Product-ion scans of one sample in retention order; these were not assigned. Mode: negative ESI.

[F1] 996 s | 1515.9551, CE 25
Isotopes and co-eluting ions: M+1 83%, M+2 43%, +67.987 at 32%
89.730|20 / 152.995|34 / 253.219|51 / 279.235|75 / 281.248|100 / 368.465|21 / 411.772|21 / 1447.975|67

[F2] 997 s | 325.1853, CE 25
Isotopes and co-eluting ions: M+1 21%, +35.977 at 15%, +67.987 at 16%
82.342|2 / 122.284|2 / 139.324|2 / 189.008|7 / 325.185|100

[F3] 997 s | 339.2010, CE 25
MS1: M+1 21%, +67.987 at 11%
114.651|3 / 183.538|3 / 214.050|3 / 339.201|100

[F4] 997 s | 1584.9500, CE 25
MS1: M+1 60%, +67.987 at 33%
88.734|78 / 152.995|69 / 217.797|83 / 242.430|76 / 279.232|100 / 281.248|80 / 396.689|81 / 473.566|74 / 1094.960|72

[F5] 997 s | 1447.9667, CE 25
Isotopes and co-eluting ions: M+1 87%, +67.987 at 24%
78.958|14 / 122.075|5 / 152.995|38 / 222.021|7 / 253.218|72 / 254.944|6 / 255.233|6 / 279.234|75 / 281.250|100 / 301.903|13 / 389.214|17 / 415.229|18 / 417.245|8 / 419.917|6 / 419.981|6 / 829.440|28 / 855.459|19 / 1447.960|65

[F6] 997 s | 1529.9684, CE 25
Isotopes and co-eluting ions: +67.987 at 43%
89.618|14 / 90.226|15 / 125.361|16 / 137.018|16 / 152.996|38 / 171.554|16 / 267.234|31 / 279.235|63 / 281.250|100 / 310.090|16 / 415.228|15 / 420.021|17 / 843.461|16 / 1075.754|18 / 1461.984|49

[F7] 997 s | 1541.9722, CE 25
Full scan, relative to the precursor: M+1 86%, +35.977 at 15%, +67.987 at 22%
270.576|26 / 274.698|27 / 279.234|91 / 281.249|100 / 384.681|25 / 1301.460|30 / 1474.005|55

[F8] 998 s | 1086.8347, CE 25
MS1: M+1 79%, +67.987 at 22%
80.912|16 / 215.119|30 / 253.218|21 / 271.229|36 / 281.251|100 / 283.265|48 / 313.155|19 / 445.743|21 / 537.491|26

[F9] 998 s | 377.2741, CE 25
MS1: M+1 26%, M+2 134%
80.363|46 / 104.953|100 / 131.211|38 / 214.859|76 / 235.663|46 / 246.837|50

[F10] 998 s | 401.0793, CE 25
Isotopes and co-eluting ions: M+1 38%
112.985|53 / 240.736|16 / 306.274|15 / 313.100|39 / 331.110|100 / 357.091|72

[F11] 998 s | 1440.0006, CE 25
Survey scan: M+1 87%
78.958|48 / 96.969|5 / 152.996|78 / 253.218|21 / 267.234|64 / 279.234|87 / 281.250|100 / 295.265|10 / 389.213|7 / 403.227|21 / 415.227|32 / 417.243|22 / 421.238|8 / 433.237|12 / 435.253|7 / 683.468|5 / 685.485|23 / 697.486|24 / 699.505|5 / 1440.000|20

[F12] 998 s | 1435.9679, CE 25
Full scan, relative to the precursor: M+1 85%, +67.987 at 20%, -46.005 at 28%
78.958|12 / 152.996|38 / 253.218|76 / 254.946|5 / 255.233|4 / 267.234|54 / 279.234|12 / 281.249|100 / 295.266|6 / 389.211|17 / 403.226|11 / 417.243|13 / 562.963|4 / 815.433|7 / 829.445|19 / 843.459|27 / 857.472|5 / 1160.287|4 / 1192.683|4 / 1435.972|70

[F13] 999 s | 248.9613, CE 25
112.985|100

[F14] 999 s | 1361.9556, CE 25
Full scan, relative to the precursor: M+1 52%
150.914|52 / 152.995|56 / 253.217|73 / 255.234|100 / 267.074|53 / 281.250|64 / 305.700|51 / 330.233|60 / 341.117|56 / 756.346|53 / 1272.510|58

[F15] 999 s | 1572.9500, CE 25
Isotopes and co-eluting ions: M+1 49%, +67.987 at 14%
75.094|69 / 90.052|67 / 119.278|74 / 129.399|68 / 131.148|75 / 171.337|68 / 174.448|64 / 178.634|85 / 255.280|79 / 281.250|99 / 425.704|72 / 1316.278|100

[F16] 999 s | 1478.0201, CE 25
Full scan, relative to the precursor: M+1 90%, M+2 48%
78.958|38 / 96.969|5 / 152.995|60 / 253.217|8 / 279.234|53 / 281.250|100 / 282.252|4 / 303.236|6 / 305.250|36 / 415.226|17 / 417.242|25 / 433.238|6 / 435.254|6 / 441.245|11 / 697.484|10 / 699.500|7 / 721.488|7 / 723.499|7 / 1478.039|14

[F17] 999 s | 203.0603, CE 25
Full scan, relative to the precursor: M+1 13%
114.938|14 / 115.920|5 / 118.965|9 / 157.000|5 / 158.997|6 / 160.893|12 / 161.013|100 / 203.061|28

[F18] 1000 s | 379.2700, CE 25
174.956|100 / 242.944|15 / 311.170|13

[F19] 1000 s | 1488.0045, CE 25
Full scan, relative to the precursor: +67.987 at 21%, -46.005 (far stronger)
96.936|29 / 152.995|72 / 279.234|76 / 281.249|100 / 281.284|28 / 374.438|33 / 525.147|33 / 552.750|36 / 730.069|42 / 957.512|33 / 1295.391|33 / 1464.491|36

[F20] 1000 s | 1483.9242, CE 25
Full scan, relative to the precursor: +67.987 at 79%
117.919|70 / 323.976|97 / 331.670|70 / 562.084|88 / 712.889|100 / 1022.369|88 / 1023.762|95 / 1234.601|75 / 1480.900|87

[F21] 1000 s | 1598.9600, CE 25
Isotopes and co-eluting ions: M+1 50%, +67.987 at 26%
82.819|67 / 163.232|74 / 166.833|68 / 203.204|70 / 242.062|76 / 246.341|68 / 264.710|70 / 311.195|85 / 1343.514|100

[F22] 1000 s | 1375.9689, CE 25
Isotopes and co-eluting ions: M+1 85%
78.958|47 / 96.969|5 / 152.996|81 / 227.202|50 / 253.219|29 / 255.234|100 / 281.214|4 / 281.250|76 / 301.953|4 / 363.197|19 / 381.208|9 / 389.212|7 / 391.227|38 / 409.237|15 / 417.242|15 / 435.249|4 / 645.451|27 / 673.481|26 / 1375.965|22

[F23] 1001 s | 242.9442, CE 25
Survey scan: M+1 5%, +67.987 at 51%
146.961|25 / 174.956|100

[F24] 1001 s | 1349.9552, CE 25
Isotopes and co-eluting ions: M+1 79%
78.958|29 / 152.995|54 / 216.139|14 / 227.202|39 / 255.233|100 / 281.250|29 / 388.065|11 / 391.228|39 / 409.238|18 / 419.197|16 / 506.855|15 / 619.440|24 / 1060.697|14

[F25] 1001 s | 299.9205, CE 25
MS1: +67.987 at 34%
89.884|19 / 112.985|49 / 187.942|100 / 231.933|40

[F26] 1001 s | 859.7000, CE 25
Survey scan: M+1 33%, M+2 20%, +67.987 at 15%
168.043|17 / 394.475|15 / 460.321|13 / 464.985|17 / 478.189|16 / 799.678|100

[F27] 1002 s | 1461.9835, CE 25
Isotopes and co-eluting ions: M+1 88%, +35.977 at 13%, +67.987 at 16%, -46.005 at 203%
78.958|11 / 84.871|11 / 94.961|12 / 119.889|11 / 152.996|47 / 218.080|12 / 238.846|12 / 253.218|29 / 267.235|62 / 279.235|81 / 281.250|100 / 321.322|12 / 415.224|19 / 490.180|16 / 800.507|13 / 843.465|18 / 855.474|15 / 1434.542|12 / 1461.967|46

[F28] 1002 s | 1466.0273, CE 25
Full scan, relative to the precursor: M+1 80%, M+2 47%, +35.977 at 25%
78.958|46 / 96.969|6 / 152.996|70 / 253.217|24 / 255.235|6 / 267.234|30 / 279.234|45 / 281.250|100 / 295.264|21 / 305.249|28 / 389.212|6 / 403.228|10 / 415.228|15 / 417.242|24 / 433.237|8 / 441.239|8 / 685.484|6 / 697.485|5 / 711.489|5 / 723.508|8 / 935.381|5 / 1397.932|7

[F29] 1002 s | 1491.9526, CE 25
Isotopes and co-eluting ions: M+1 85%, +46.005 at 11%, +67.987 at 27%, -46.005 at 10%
152.995|41 / 175.077|16 / 253.219|69 / 255.234|59 / 281.250|100 / 301.905|48 / 322.401|16 / 634.137|16 / 822.514|19 / 1016.908|17 / 1161.726|17 / 1423.964|81

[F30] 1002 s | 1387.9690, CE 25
78.958|53 / 137.148|15 / 152.996|91 / 183.231|16 / 227.203|13 / 241.219|31 / 253.217|75 / 255.234|42 / 267.234|53 / 269.250|19 / 281.249|100 / 301.900|30 / 358.333|15 / 377.214|16 / 389.212|38 / 403.225|14 / 417.245|26 / 651.125|14 / 659.463|23 / 671.465|22 / 1387.965|25

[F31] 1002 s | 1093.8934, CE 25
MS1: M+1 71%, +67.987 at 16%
78.958|17 / 86.993|6 / 168.043|33 / 253.218|16 / 255.234|18 / 281.249|39 / 283.267|7 / 301.897|8 / 749.593|10 / 751.622|43 / 774.805|7 / 777.628|26 / 779.651|18 / 1033.874|100

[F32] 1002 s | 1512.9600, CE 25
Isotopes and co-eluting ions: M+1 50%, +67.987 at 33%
118.440|28 / 120.620|32 / 127.201|35 / 208.807|31 / 281.248|68 / 289.281|35 / 344.947|62 / 398.652|39 / 436.995|100 / 892.416|45 / 913.578|34 / 1512.942|55

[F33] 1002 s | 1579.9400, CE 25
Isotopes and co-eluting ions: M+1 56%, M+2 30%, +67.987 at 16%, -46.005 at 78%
76.848|76 / 127.829|100 / 146.367|89 / 170.106|97 / 1002.540|100

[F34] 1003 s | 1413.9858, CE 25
78.958|46 / 96.969|6 / 152.995|75 / 253.218|77 / 253.247|5 / 255.234|6 / 267.234|59 / 279.235|16 / 281.249|100 / 295.266|5 / 389.210|28 / 403.226|20 / 407.222|8 / 415.228|5 / 417.243|23 / 421.241|9 / 435.254|5 / 657.455|8 / 671.468|21 / 685.485|19 / 699.508|5 / 1413.981|24

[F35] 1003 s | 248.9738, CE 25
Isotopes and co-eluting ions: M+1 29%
112.985|16 / 248.974|100

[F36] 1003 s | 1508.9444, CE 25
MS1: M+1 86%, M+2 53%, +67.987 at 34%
76.722|38 / 110.719|45 / 128.876|38 / 144.114|34 / 148.768|43 / 152.996|38 / 154.815|37 / 190.889|37 / 223.574|39 / 253.216|48 / 281.250|100 / 335.304|41 / 419.749|43 / 551.820|41 / 863.811|44 / 1363.230|50

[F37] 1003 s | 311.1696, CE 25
146.961|5 / 174.956|63 / 223.040|11 / 241.050|8 / 267.031|11 / 301.953|6 / 311.169|100

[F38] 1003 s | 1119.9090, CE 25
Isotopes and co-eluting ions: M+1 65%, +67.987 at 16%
78.958|31 / 168.042|56 / 281.250|100 / 356.020|24 / 465.184|26 / 553.242|25 / 767.679|26 / 777.630|99 / 920.780|27 / 1059.881|100

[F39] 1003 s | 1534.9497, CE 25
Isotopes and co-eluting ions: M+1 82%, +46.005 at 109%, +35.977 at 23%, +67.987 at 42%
75.206|26 / 80.524|22 / 88.578|28 / 105.377|29 / 281.251|100 / 343.886|24 / 555.605|29 / 787.766|33 / 936.613|31

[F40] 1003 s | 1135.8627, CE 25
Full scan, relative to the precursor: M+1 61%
112.985|100 / 532.130|18 / 1004.124|19 / 1086.561|21 / 1124.996|20

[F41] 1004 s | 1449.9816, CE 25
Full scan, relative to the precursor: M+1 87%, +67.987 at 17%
78.958|7 / 152.995|26 / 253.218|42 / 279.236|4 / 281.250|100 / 389.211|11 / 417.243|15 / 829.444|20 / 857.476|18 / 1449.982|36

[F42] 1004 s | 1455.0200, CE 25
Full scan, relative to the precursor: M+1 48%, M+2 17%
78.958|34 / 96.969|5 / 152.995|51 / 279.234|47 / 280.237|14 / 281.250|100 / 282.253|28 / 415.227|16 / 416.230|6 / 417.242|24 / 418.245|9 / 433.238|5 / 435.254|8 / 697.486|11 / 698.487|11 / 699.499|10 / 700.504|10 / 1455.014|12

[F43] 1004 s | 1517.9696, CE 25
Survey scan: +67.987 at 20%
78.958|6 / 142.954|4 / 147.440|4 / 150.629|5 / 152.995|19 / 157.077|5 / 180.059|4 / 201.149|5 / 215.568|8 / 253.218|38 / 255.235|6 / 268.914|4 / 281.249|100 / 389.214|6 / 417.244|10 / 438.101|5 / 663.569|5 / 829.444|16 / 834.542|5 / 857.474|14 / 944.878|5 / 1449.986|41

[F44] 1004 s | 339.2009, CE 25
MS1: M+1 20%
141.872|4 / 244.849|4 / 280.335|4 / 339.200|100

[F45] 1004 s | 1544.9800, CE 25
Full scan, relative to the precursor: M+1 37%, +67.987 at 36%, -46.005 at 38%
114.802|38 / 115.473|41 / 120.437|37 / 132.867|36 / 144.114|39 / 197.511|40 / 279.801|40 / 281.251|100 / 301.946|49 / 384.238|42 / 1477.014|60

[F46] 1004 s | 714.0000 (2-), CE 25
90.922|12 / 93.976|13 / 134.934|13 / 187.140|14 / 230.221|15 / 253.218|41 / 281.250|100 / 282.255|26 / 301.948|52

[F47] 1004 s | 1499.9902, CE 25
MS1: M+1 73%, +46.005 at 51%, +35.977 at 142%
102.687|41 / 117.191|37 / 120.744|40 / 281.250|90 / 301.948|100

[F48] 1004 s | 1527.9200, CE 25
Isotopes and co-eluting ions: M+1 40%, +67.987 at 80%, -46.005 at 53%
76.915|63 / 84.669|70 / 86.567|65 / 91.340|73 / 95.778|73 / 110.936|100 / 112.375|74 / 207.885|69 / 217.827|77 / 309.082|100 / 427.820|88 / 720.558|85 / 914.992|85 / 953.477|94 / 1179.395|85 / 1191.082|83 / 1217.034|87 / 1305.294|90

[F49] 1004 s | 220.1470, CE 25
87.107|7 / 147.021|7 / 217.805|9 / 220.147|100

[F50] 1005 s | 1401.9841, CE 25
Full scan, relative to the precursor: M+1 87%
78.958|44 / 96.969|6 / 152.995|69 / 227.202|7 / 253.218|74 / 255.234|67 / 281.250|100 / 389.211|27 / 391.227|26 / 407.222|11 / 409.237|11 / 417.243|22 / 435.253|7 / 645.453|6 / 671.469|26 / 673.484|25 / 699.499|6 / 1401.984|20

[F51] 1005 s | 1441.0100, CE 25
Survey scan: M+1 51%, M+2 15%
78.958|59 / 96.969|11 / 152.996|91 / 216.758|10 / 253.219|24 / 255.233|7 / 267.234|56 / 268.239|17 / 279.234|75 / 280.239|12 / 281.249|100 / 282.255|31 / 295.264|7 / 403.228|12 / 415.230|14 / 417.244|22 / 418.251|9 / 433.239|13 / 685.487|10 / 686.492|10 / 697.491|13 / 698.489|9

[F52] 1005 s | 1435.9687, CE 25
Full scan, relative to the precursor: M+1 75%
122.839|81 / 152.996|88 / 215.116|100 / 253.218|87 / 281.251|82 / 284.688|72 / 287.344|75 / 420.067|80

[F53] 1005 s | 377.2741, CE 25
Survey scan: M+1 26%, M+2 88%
131.223|51 / 142.695|45 / 154.380|46 / 214.868|100

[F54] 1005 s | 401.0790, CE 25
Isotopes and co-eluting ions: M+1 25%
192.950|17 / 214.970|25 / 313.099|25 / 331.111|100 / 357.088|81

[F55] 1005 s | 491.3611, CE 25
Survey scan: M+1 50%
112.079|85 / 118.847|79 / 370.117|96 / 426.813|100

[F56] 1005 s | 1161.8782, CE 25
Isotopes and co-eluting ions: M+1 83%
112.985|100 / 228.817|34 / 301.953|76 / 431.823|33

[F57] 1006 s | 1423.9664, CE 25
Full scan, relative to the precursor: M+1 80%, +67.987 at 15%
78.958|16 / 152.996|38 / 227.202|7 / 253.218|65 / 254.223|5 / 254.943|5 / 255.234|57 / 279.234|13 / 281.250|100 / 389.212|20 / 391.228|14 / 417.242|14 / 829.445|25 / 831.460|19 / 835.783|5 / 857.478|8 / 907.586|4 / 1119.746|5 / 1423.966|67

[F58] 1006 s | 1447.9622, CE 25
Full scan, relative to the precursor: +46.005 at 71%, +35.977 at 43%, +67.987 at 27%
215.757|50 / 253.217|52 / 281.249|100 / 510.816|27 / 855.461|37 / 925.232|33

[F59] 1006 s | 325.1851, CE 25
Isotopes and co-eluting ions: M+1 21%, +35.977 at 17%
75.915|3 / 325.185|100

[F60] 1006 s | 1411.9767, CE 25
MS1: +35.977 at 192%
152.996|65 / 253.218|48 / 279.233|100 / 301.949|72 / 549.696|41 / 563.103|48 / 804.716|55

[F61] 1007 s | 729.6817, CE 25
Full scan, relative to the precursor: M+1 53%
113.113|26 / 202.046|27 / 279.234|100 / 301.949|58 / 384.424|30 / 467.440|28 / 477.046|26 / 480.109|33

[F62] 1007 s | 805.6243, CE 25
83.014|24 / 217.801|26 / 255.233|55 / 281.250|100 / 282.253|99 / 582.195|26 / 745.563|76

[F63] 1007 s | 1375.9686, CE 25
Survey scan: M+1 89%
78.958|40 / 96.969|4 / 152.995|56 / 227.202|25 / 253.219|32 / 255.234|100 / 281.250|54 / 281.283|4 / 363.195|9 / 381.203|5 / 389.210|12 / 391.226|41 / 409.239|16 / 417.241|12 / 645.452|23 / 673.484|23 / 1375.965|19

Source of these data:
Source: Homo sapiens
Acquired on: ABI Sciex 6600 TripleTOF
Strain: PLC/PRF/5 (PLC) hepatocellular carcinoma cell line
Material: Cultured cells
Genotype: circLARP2 knockout
Sample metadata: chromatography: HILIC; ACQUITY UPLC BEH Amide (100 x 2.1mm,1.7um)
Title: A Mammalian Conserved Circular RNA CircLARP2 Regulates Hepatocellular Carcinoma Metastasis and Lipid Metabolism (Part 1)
